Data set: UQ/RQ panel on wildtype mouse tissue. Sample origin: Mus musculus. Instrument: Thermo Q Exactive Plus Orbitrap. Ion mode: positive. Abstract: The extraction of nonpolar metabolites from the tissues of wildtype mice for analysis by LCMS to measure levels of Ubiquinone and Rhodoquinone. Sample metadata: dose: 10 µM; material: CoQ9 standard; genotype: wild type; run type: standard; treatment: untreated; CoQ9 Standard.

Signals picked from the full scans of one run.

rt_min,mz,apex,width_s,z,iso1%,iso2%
5.19,982.3,3.2e4,31,-,-,-
5.22,981.3,3.4e4,31,-,-,-
5.23,701.4,4.2e5,5,-,-,-
5.23,612.6,3.9e4,5,1,43,-
5.25,615.6,6.0e4,6,-,-,-
5.34,707.1,7.8e4,2,-,-,-
5.35,638.7,7.4e4,8,-,-,-
5.36,684.2,1.0e6,5,1,34,-
5.36,685.2,7.0e5,5,-,-,-
5.36,686.2,5.5e5,4,1,45,20
5.36,615.6,3.6e5,5,1,1,-
5.36,705.1,1.9e5,4,1,55,-
5.37,701.4,4.1e5,8,1,38,-
5.37,707.1,1.1e5,3,1,45,24
5.38,702.4,2.0e5,3,-,-,-
5.38,897.7,4.0e4,31,-,-,-
5.39,686.3,2.8e5,4,1,9,9
5.39,628.4,6.6e4,2,1,23,-
5.40,793.6,4.7e5,4,1,72,27
5.40,664.5,2.4e5,6,-,-,-
5.40,729.6,4.7e4,4,-,-,-
5.40,730.6,3.7e4,6,-,-,-
5.41,600.5,1.2e5,4,1,54,13
5.42,615.6,4.0e5,4,1,46,9
5.42,702.4,1.8e5,4,-,-,-
5.42,612.6,3.9e4,10,-,-,-
5.43,628.4,1.0e5,4,1,50,-
5.43,631.6,7.1e4,13,-,-,-
5.46,763.6,8.2e4,4,1,48,19
5.46,681.5,7.6e4,7,-,-,-
5.47,701.4,3.7e5,2,1,50,-
5.47,639.7,3.3e4,12,-,-,-
5.47,980.3,3.3e4,32,-,-,-
5.48,686.4,1.5e5,33,-,-,-
5.49,615.6,3.5e5,6,-,-,-
5.49,699.6,4.5e4,6,1,47,-
5.50,721.6,3.3e4,5,-,-,-
5.53,709.5,6.8e4,156,-,-,-
5.53,742.6,6.0e4,2,1,69,-
5.53,795.6,5.0e4,2,-,-,-
5.54,701.4,4.2e5,6,1,43,-
5.57,818.6,7.3e4,2,-,-,-
5.57,612.6,3.5e4,7,-,-,-
5.59,718.4,4.9e4,6,1,35,15
5.60,795.6,3.2e5,5,1,61,17
5.60,812.7,2.1e5,5,1,64,22
5.60,833.6,1.7e5,6,1,50,27
5.60,824.6,1.1e5,5,1,34,-
5.60,824.1,8.9e4,5,1,69,15
5.60,717.4,7.8e4,6,1,8,22
5.60,823.6,4.0e4,5,-,-,-
5.61,817.6,2.8e5,4,1,57,21
5.61,716.4,5.1e4,6,-,-,-
5.62,612.6,3.5e4,3,-,-,-
5.64,680.5,1.3e5,2,-,-,-
5.67,663.5,4.2e5,28,1,54,-
5.67,701.4,3.5e5,8,-,-,-
5.67,680.5,1.4e5,15,-,-,-
5.74,620.4,5.2e4,150,-,-,-
5.75,701.4,3.6e5,6,-,-,-
5.75,612.6,3.7e4,11,1,55,-
5.76,664.5,2.0e5,4,-,-,-
5.82,702.4,1.8e5,5,-,-,-
5.82,687.4,3.7e4,82,-,-,-
5.84,669.4,3.4e4,171,-,-,-
5.86,612.6,3.7e4,4,-,-,-
5.91,612.6,3.7e4,6,-,-,-
5.93,701.4,3.2e5,7,-,-,-
5.96,759.2,8.9e4,3,-,-,-
5.97,760.2,1.1e5,3,-,-,-
5.99,761.2,8.9e4,2,-,-,-
6.01,678.5,3.4e4,3,-,-,-
6.03,702.4,1.7e5,4,-,-,-
6.03,686.4,1.3e5,8,-,-,-
6.03,641.6,3.6e4,3,-,-,-
6.05,758.2,5.2e5,7,1,74,-
6.05,760.2,3.1e5,7,1,54,26
6.06,701.4,3.9e5,9,1,35,-
6.06,664.5,1.9e5,4,-,-,-
6.06,686.4,1.4e5,7,-,-,-
6.06,779.2,1.1e5,6,1,68,-
6.06,781.2,7.7e4,6,1,52,-
6.08,664.5,1.9e5,10,-,-,-
6.08,641.6,4.4e4,3,-,-,-
6.08,668.6,4.0e4,3,-,-,-
6.12,685.4,2.5e5,7,-,-,-
6.12,664.5,1.8e5,3,-,-,-
6.12,668.6,7.3e4,2,-,-,-
6.13,640.6,1.1e5,35,1,49,15
6.18,664.5,1.5e5,2,-,-,-
6.18,669.6,4.7e4,6,-,-,-
6.21,681.5,4.6e4,4,-,-,-
6.24,612.6,3.3e4,16,1,44,-
6.25,701.4,3.1e5,3,1,56,-
6.25,893.7,9.1e4,40,-,-,-
6.25,669.6,6.6e4,4,1,20,-
6.26,603.5,6.0e4,84,1,37,-
6.26,614.6,5.1e4,92,-,-,-
6.27,663.5,3.5e5,18,1,55,-
6.27,685.4,2.8e5,10,1,47,-
6.27,680.5,1.1e5,21,-,-,-
6.27,611.6,3.2e4,22,-,-,-
6.28,668.6,1.6e5,12,-,-,-
6.28,641.6,4.2e4,4,-,-,-
6.31,686.4,1.1e5,9,-,-,-
6.31,612.6,3.4e4,3,-,-,-
6.32,610.6,6.3e4,12,-,-,-
6.34,668.6,1.5e5,12,-,-,-
6.34,678.6,3.7e4,3,-,-,-
6.37,664.5,1.6e5,2,-,-,-
6.37,696.7,6.3e4,4,1,42,-
6.38,638.6,1.1e5,8,-,-,-
6.38,681.5,4.9e4,80,-,-,-
6.39,701.4,2.8e5,3,1,50,-
6.39,610.6,6.4e4,18,-,-,-
6.39,641.6,4.1e4,6,-,-,-
6.40,663.5,2.5e5,2,-,-,-
6.41,697.7,3.7e4,2,-,-,-
6.43,701.4,2.8e5,2,-,-,-
6.46,612.6,3.5e4,5,-,-,-
6.47,680.5,8.9e4,2,-,-,-
6.50,697.7,5.2e4,11,-,-,-
6.52,686.4,1.1e5,20,1,6,-
6.54,668.6,1.7e5,6,-,-,-
6.58,612.6,3.6e4,5,-,-,-
6.60,701.4,2.8e5,17,1,49,3
6.60,685.4,2.2e5,6,-,-,-
6.60,680.5,9.4e4,26,-,-,-
6.61,638.6,1.5e5,14,-,-,-
6.63,669.6,8.9e4,11,1,26,-
6.66,663.5,2.7e5,8,-,-,-
6.66,685.4,2.1e5,5,-,-,-
6.66,638.6,1.6e5,3,1,44,-
6.70,696.7,1.5e5,18,1,44,-
6.70,668.6,1.2e5,3,-,-,-
6.70,612.6,3.7e4,9,-,-,-
6.70,682.6,3.3e4,25,-,-,-
6.74,667.6,4.1e4,16,-,-,-
6.75,696.7,1.7e5,3,1,52,13
6.76,685.4,2.0e5,7,1,50,-
6.76,664.5,1.4e5,2,-,-,-
6.80,686.4,8.3e4,3,-,-,-
6.82,664.5,1.2e5,2,-,-,-
6.85,667.6,4.4e4,4,-,-,-
6.86,879.6,8.5e4,27,1,67,-
6.88,625.4,4.4e4,146,-,-,-
6.89,701.4,2.7e5,22,1,50,-
6.89,663.5,2.5e5,10,-,-,-
6.90,612.6,3.8e4,10,-,-,-
6.91,663.5,2.4e5,4,-,-,-
6.91,685.4,2.2e5,3,1,42,-
6.91,666.6,1.1e5,25,1,45,-
6.92,833.3,1.1e5,4,-,-,-
6.96,833.2,2.5e5,6,-,-,-
6.96,664.5,1.4e5,2,-,-,-
6.99,832.2,3.0e5,6,-,-,-
7.00,685.4,2.1e5,7,-,-,-
7.00,834.2,2.1e5,10,1,53,27
7.00,853.2,8.0e4,9,1,66,-
7.00,855.2,6.3e4,9,1,50,27
7.04,833.2,2.0e5,6,-,-,-
7.05,664.5,1.2e5,2,-,-,-
7.08,685.4,1.8e5,7,-,-,-
7.13,665.5,4.5e4,47,-,-,-
7.17,663.5,2.1e5,7,1,55,-
7.22,701.4,2.0e5,4,-,-,-
7.26,663.5,2.0e5,6,1,57,-
7.27,612.6,3.3e4,7,-,-,-
7.31,680.5,7.2e4,3,-,-,-
7.38,663.5,1.8e5,3,-,-,-
7.40,668.6,3.2e4,5,-,-,-
7.41,663.5,2.4e5,7,1,2,-
7.41,685.4,1.9e5,4,1,43,-
7.41,680.5,8.2e4,6,-,-,-
7.49,663.5,1.9e5,4,-,-,-
7.50,701.4,1.6e5,4,-,-,-
7.55,663.5,2.1e5,4,1,63,-
7.55,701.4,2.0e5,12,-,-,-
7.55,680.5,7.8e4,13,-,-,-
7.55,686.4,7.3e4,22,-,-,-
7.55,603.5,4.8e4,8,-,-,-
7.57,668.6,3.3e4,7,-,-,-
7.60,612.6,3.7e4,4,-,-,-
7.61,615.6,4.1e4,91,-,-,-
7.67,668.6,4.1e4,9,-,-,-
7.71,701.4,1.7e5,4,-,-,-
7.73,663.5,2.0e5,9,-,-,-
7.91,702.4,1.2e5,7,-,-,-
7.91,680.5,7.9e4,4,1,44,-
7.91,603.5,5.3e4,23,-,-,-
7.94,668.6,3.3e4,7,-,-,-
7.97,680.5,7.3e4,3,-,-,-
7.97,612.6,3.7e4,14,1,41,-
8.01,701.4,2.2e5,18,-,-,-
8.01,663.5,2.0e5,4,-,-,-
8.02,612.6,3.5e4,1,1,26,-
8.02,663.5,1.7e5,1,-,-,-
8.03,680.5,6.9e4,1,-,-,-
8.03,664.5,9.1e4,1,-,-,-
8.04,612.6,3.3e4,1,-,-,-
8.05,668.6,3.2e4,4,-,-,-
8.06,612.6,3.2e4,1,-,-,-
8.08,663.5,1.7e5,1,-,-,-
8.08,701.4,1.4e5,1,-,-,-
8.08,681.5,3.6e4,7,-,-,-
8.09,663.5,1.9e5,2,-,-,-
8.09,701.4,1.9e5,1,-,-,-
8.09,612.6,3.8e4,3,1,47,-
8.10,701.4,1.7e5,1,-,-,-
8.12,663.5,1.6e5,1,-,-,-
8.12,701.4,1.4e5,1,-,-,-
8.13,663.5,1.7e5,1,-,-,-
8.14,680.5,6.8e4,6,-,-,-
8.17,663.5,1.5e5,1,-,-,-
8.18,701.4,1.9e5,5,-,-,-
8.18,663.5,1.9e5,1,-,-,-
8.18,686.4,7.9e4,22,1,29,-
8.18,603.5,5.3e4,11,1,39,-
8.18,612.6,4.0e4,1,1,43,-
8.19,663.5,1.6e5,2,-,-,-
8.19,685.5,1.2e5,1,-,-,-
8.21,663.5,2.0e5,1,-,-,-
8.22,612.6,3.5e4,3,-,-,-
8.23,663.5,1.5e5,1,-,-,-
8.24,701.4,1.6e5,2,-,-,-
8.24,603.5,5.0e4,3,-,-,-
8.24,620.4,4.5e4,8,-,-,-
8.24,927.2,3.9e4,12,1,83,-
8.24,929.2,3.4e4,12,-,-,-
8.24,664.5,9.8e4,1,-,-,-
8.26,906.3,1.4e5,13,1,78,-
8.26,908.3,1.1e5,12,1,59,-
8.27,702.4,8.0e4,4,-,-,-
8.27,680.5,7.4e4,10,-,-,-
8.28,663.5,2.0e5,1,-,-,-
8.28,701.4,1.9e5,4,-,-,-
8.29,686.5,6.2e4,1,-,-,-
8.29,663.5,1.8e5,1,-,-,-
8.31,612.6,3.8e4,3,-,-,-
8.32,615.6,3.6e4,1,-,-,-
8.32,665.5,4.4e4,53,-,-,-
8.34,603.5,7.1e4,7,-,-,-
8.35,663.5,1.6e5,1,1,5,-
8.35,612.6,3.5e4,3,1,47,-
8.35,701.4,1.4e5,1,-,-,-
8.36,681.5,3.2e4,7,-,-,-
8.36,663.5,1.5e5,1,-,-,-
8.37,663.5,1.8e5,2,1,3,-
8.37,911.7,1.1e5,234,-,-,-
8.37,702.4,9.0e4,3,1,7,-
8.37,891.7,6.2e4,245,-,-,-
8.37,885.7,5.1e4,212,1,56,-
8.37,922.7,4.5e4,213,-,-,-
8.37,612.6,3.7e4,3,-,-,-
8.37,938.7,3.7e4,241,-,-,-
8.40,663.5,1.6e5,2,-,-,-
8.41,701.4,1.6e5,2,-,-,-
8.42,663.5,1.7e5,1,-,-,-
8.43,663.5,1.6e5,2,1,3,-
8.43,701.4,1.5e5,1,-,-,-
8.43,603.5,5.2e4,4,-,-,-
8.44,612.6,3.3e4,2,-,-,-
8.47,612.6,3.2e4,1,-,-,-
8.49,603.5,4.9e4,7,-,-,-
8.50,663.5,1.5e5,1,-,-,-
8.50,612.6,3.4e4,1,1,54,-
8.50,701.4,1.5e5,4,-,-,-
8.52,612.6,3.3e4,1,1,39,-
8.53,681.5,3.2e4,6,-,-,-
8.54,663.5,1.4e5,1,-,-,-
8.55,663.5,1.5e5,2,-,-,-
8.56,701.4,1.3e5,1,1,39,-
8.57,701.4,1.7e5,4,1,30,-
8.57,612.6,3.7e4,3,-,-,-
8.58,603.5,5.6e4,10,-,-,-
8.58,663.5,1.7e5,3,-,-,-
8.58,678.5,3.9e4,39,-,-,-
8.60,701.4,1.3e5,1,-,-,-
8.60,686.4,6.4e4,5,-,-,-
8.61,620.4,4.8e4,18,-,-,-
8.63,663.5,1.4e5,1,-,-,-
8.63,701.4,1.4e5,1,-,-,-
8.63,663.5,1.5e5,1,-,-,-
8.65,664.5,8.6e4,1,-,-,-
8.65,680.5,6.6e4,5,-,-,-
8.66,612.6,3.7e4,1,1,47,-
8.69,664.5,9.7e4,1,-,-,-
8.71,680.5,5.7e4,2,-,-,-
8.73,686.4,7.7e4,45,-,-,-
8.73,913.7,5.3e4,241,-,-,-
8.73,663.5,1.5e5,1,-,-,-
8.73,701.4,1.4e5,1,-,-,-
8.76,665.5,3.7e4,30,-,-,-
8.77,701.4,2.0e5,7,-,-,-
8.77,663.5,1.8e5,5,-,-,-
8.77,680.5,6.8e4,4,-,-,-
8.77,612.6,3.3e4,1,-,-,-
8.78,603.5,4.8e4,1,-,-,-
8.79,701.4,1.8e5,1,-,-,-
8.79,664.5,1.1e5,1,-,-,-
8.80,663.5,1.6e5,1,-,-,-
8.80,701.4,1.4e5,1,-,-,-
8.80,883.7,5.9e4,225,1,69,-
8.80,603.5,5.9e4,7,-,-,-
8.81,615.6,4.2e4,1,-,-,-
8.82,685.5,1.0e5,1,-,-,-
8.84,663.5,1.6e5,2,-,-,-
8.84,680.5,6.3e4,5,-,-,-
8.85,664.5,1.0e5,1,-,-,-
8.85,620.4,4.2e4,4,-,-,-
8.86,612.6,3.8e4,3,1,39,-
8.86,702.5,5.7e4,1,-,-,-
8.88,681.5,3.3e4,4,-,-,-
8.88,612.6,3.4e4,3,1,44,-
8.90,663.5,1.5e5,3,1,4,-
8.90,614.6,3.8e4,45,-,-,-
8.90,909.7,1.0e5,264,-,-,-
8.90,603.5,5.9e4,1,-,-,-
8.90,912.7,5.3e4,156,-,-,-
8.90,915.7,3.5e4,264,-,-,-
8.92,615.6,4.7e4,10,-,-,-
8.93,603.5,4.7e4,3,-,-,-
8.96,664.5,7.9e4,1,-,-,-
8.98,663.5,1.3e5,1,-,-,-
9.00,612.6,3.2e4,3,-,-,-
9.00,603.5,4.9e4,5,1,7,-
9.00,620.4,4.5e4,10,-,-,-
9.01,664.5,8.4e4,1,-,-,-
9.01,680.5,5.9e4,2,-,-,-
9.02,895.7,1.1e5,273,-,-,-
9.02,923.8,4.4e4,213,1,55,-
9.02,615.6,4.0e4,0,1,15,29
9.04,620.4,4.2e4,8,-,-,-
9.06,603.5,5.0e4,3,-,-,-
9.07,612.6,3.3e4,1,1,47,-
9.09,701.4,1.2e5,1,-,-,-
9.12,615.6,4.3e4,1,-,-,-
9.13,680.5,6.2e4,5,-,-,-
9.13,910.7,6.0e4,225,-,-,-
9.14,663.5,1.6e5,2,1,3,-
9.14,603.5,5.8e4,5,-,-,-
9.14,612.6,3.9e4,4,1,42,-
9.16,865.7,3.3e4,94,-,-,-
9.16,615.6,3.7e4,1,1,16,-
9.19,701.4,1.5e5,1,-,-,-
9.20,680.5,6.2e4,7,-,-,-
9.20,620.4,4.4e4,10,-,-,-
9.27,701.4,1.1e5,1,-,-,-
9.30,612.6,4.0e4,3,1,34,-
9.31,663.5,1.2e5,2,-,-,-
9.32,701.4,1.2e5,1,-,-,-
9.32,937.7,6.3e4,234,-,-,-
9.33,620.4,3.7e4,1,-,-,-
9.34,893.7,1.1e5,206,-,-,-
9.34,896.7,6.2e4,264,-,-,-
9.34,867.7,5.5e4,293,-,-,-
9.34,933.7,4.7e4,213,-,-,-
9.34,892.7,3.9e4,245,-,-,-
9.34,905.7,3.3e4,234,-,-,-
9.36,615.6,4.7e4,13,-,-,-
9.36,612.6,3.5e4,2,-,-,-
9.38,620.4,4.2e4,7,-,-,-
9.41,612.6,3.2e4,1,-,-,-
9.41,680.5,6.2e4,11,-,-,-
9.47,612.6,3.5e4,2,1,38,-
9.47,615.6,4.7e4,13,1,10,-
9.48,620.4,4.4e4,9,-,-,-
9.49,603.5,5.6e4,6,-,-,-
9.49,612.6,3.7e4,1,1,38,-
9.50,868.7,3.5e4,303,-,-,-
9.51,663.5,1.5e5,2,-,-,-
9.52,664.5,8.2e4,1,-,-,-
9.53,686.4,6.3e4,12,1,12,-
9.58,612.6,3.5e4,2,1,38,-
9.60,634.5,3.7e4,14,-,-,-
9.61,615.6,4.2e4,1,-,-,-
9.63,921.7,7.2e4,273,-,-,-
9.63,603.5,5.8e4,9,-,-,-
9.63,897.7,5.7e4,215,1,55,-
9.63,908.7,4.4e4,121,-,-,-
9.63,685.5,8.6e4,1,1,46,-
9.64,663.5,1.6e5,2,-,-,-
9.64,680.5,5.9e4,4,-,-,-
9.64,885.7,4.5e4,22,-,-,-
9.64,939.7,3.9e4,188,-,-,-
9.64,612.6,3.5e4,2,-,-,-
9.64,919.7,7.4e4,264,-,-,-
9.64,894.7,6.1e4,255,-,-,-
9.64,869.7,4.8e4,241,-,-,-
9.64,634.5,3.8e4,2,-,-,-
9.66,620.4,3.9e4,1,-,-,-
9.67,867.7,4.1e4,4,-,-,-
9.67,663.5,1.4e5,1,-,-,-
9.67,634.5,3.3e4,2,-,-,-
9.69,615.6,5.5e4,5,1,46,-
9.69,620.4,3.8e4,2,-,-,-
9.69,603.5,5.1e4,1,1,35,-
9.70,664.5,6.7e4,1,-,-,-
9.70,663.5,8.6e4,1,-,-,-
9.71,895.7,4.6e4,1,-,-,-
